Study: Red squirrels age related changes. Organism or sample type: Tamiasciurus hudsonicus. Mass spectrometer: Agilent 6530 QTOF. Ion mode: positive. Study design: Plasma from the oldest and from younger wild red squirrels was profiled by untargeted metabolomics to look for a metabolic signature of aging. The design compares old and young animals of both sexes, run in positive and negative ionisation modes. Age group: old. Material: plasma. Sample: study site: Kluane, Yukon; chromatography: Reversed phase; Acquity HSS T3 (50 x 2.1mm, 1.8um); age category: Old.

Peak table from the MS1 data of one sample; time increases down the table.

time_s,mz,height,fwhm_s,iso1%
1049,333.169,1.8e4,6,22
1049,223.167,1.2e4,5,-
1049,230.248,8.9e3,5,18
1049,201.184,5.0e3,5,20
1049,183.174,3.6e3,5,12
1049,134.565,3.3e3,5,-
1050,273.103,5.9e3,5,-
1051,550.315,1.1e4,9,32
1052,149.060,1.1e4,6,12
1052,279.056,5.4e3,5,-
1052,158.055,1.4e4,5,19
1052,234.590,5.8e3,4,-
1052,217.085,4.5e3,6,-
1052,312.068,2.8e3,5,-
1053,321.243,6.2e3,5,19
1053,303.232,3.2e3,4,29
1053,211.167,3.1e3,6,-
1053,193.124,3.0e3,8,-
1055,277.180,4.0e3,5,26
1055,277.177,3.9e3,5,27
1055,317.175,3.8e3,4,23
1055,249.151,3.4e3,4,-
1056,290.269,1.3e4,5,20
1057,274.274,4.0e3,6,-
1058,343.163,4.2e3,4,21
1058,289.238,9.4e3,5,-
1058,327.186,8.9e3,5,19
1058,235.205,7.6e3,4,17
1058,390.285,3.8e3,6,-
1059,333.194,3.0e3,6,-
1060,334.295,3.5e3,5,-
1062,143.960,7.3e3,109,-
1062,550.313,7.8e3,5,30
1062,237.150,3.2e3,13,-
1063,172.170,1.1e4,5,14
1063,251.163,1.0e4,8,19
1063,126.978,9.1e3,485,-
1063,307.187,3.5e3,6,24
1064,541.226,1.8e4,4,29
1064,249.182,4.9e3,6,-
1066,113.964,4.1e3,470,14
1066,143.962,7.3e3,3,-
1066,552.329,4.3e3,8,-
1069,449.217,6.1e3,5,28
1070,344.280,4.2e3,5,-
1070,295.192,8.1e3,6,23
1070,317.176,6.0e3,6,23
1071,590.308,3.3e3,6,36
1073,230.248,9.1e3,6,20
1074,143.963,7.3e3,9,-
1075,743.310,1.5e4,5,38
1075,275.163,3.1e3,6,-
1075,171.138,2.9e3,6,-
1076,699.283,6.2e3,4,41
1076,223.135,3.3e3,4,-
1076,568.323,2.8e3,4,-
1076,572.296,6.4e3,4,33
1076,302.622,2.8e3,5,-
1077,294.635,8.8e3,5,39
1077,271.133,3.1e3,4,22
1077,273.148,2.9e3,6,-
1078,269.176,3.7e3,6,-
1078,249.154,3.3e3,5,-
1078,291.158,8.3e3,5,-
1078,344.226,3.2e3,6,-
1079,143.960,7.4e3,12,-
1079,221.151,4.1e3,6,-
1081,529.314,1.2e4,5,35
1081,435.287,3.7e3,5,38
1082,815.335,6.6e3,6,14
1082,519.330,8.1e3,5,32
1082,815.085,6.3e3,5,88
1082,409.259,6.0e3,5,28
1082,479.337,5.1e3,5,35
1082,815.833,3.1e3,6,-
1083,368.280,6.0e3,5,29
1083,814.836,3.6e3,5,-
1084,568.326,5.2e3,5,39
1085,209.153,2.8e3,10,-
1085,294.636,1.0e4,5,-
1085,572.297,6.9e3,5,29
1086,295.145,3.5e3,3,-
1086,231.137,5.2e3,8,18
1086,280.190,3.3e3,5,-
1088,267.159,5.0e3,3,-
1088,344.280,3.4e3,5,31
1088,283.188,3.2e3,7,18
1089,574.311,3.6e3,6,43
1089,241.178,3.0e3,7,19
1090,295.643,5.1e3,6,44
1090,281.175,4.9e3,6,22
1090,269.211,4.3e3,3,20
1090,309.205,1.6e4,5,21
1091,195.105,4.3e3,8,-
1091,140.994,3.0e3,10,-
1095,225.149,4.3e3,5,-
1095,361.200,4.3e3,5,23
1096,128.988,6.7e3,475,-
1096,225.147,5.2e3,4,-
1096,259.134,3.1e3,11,27
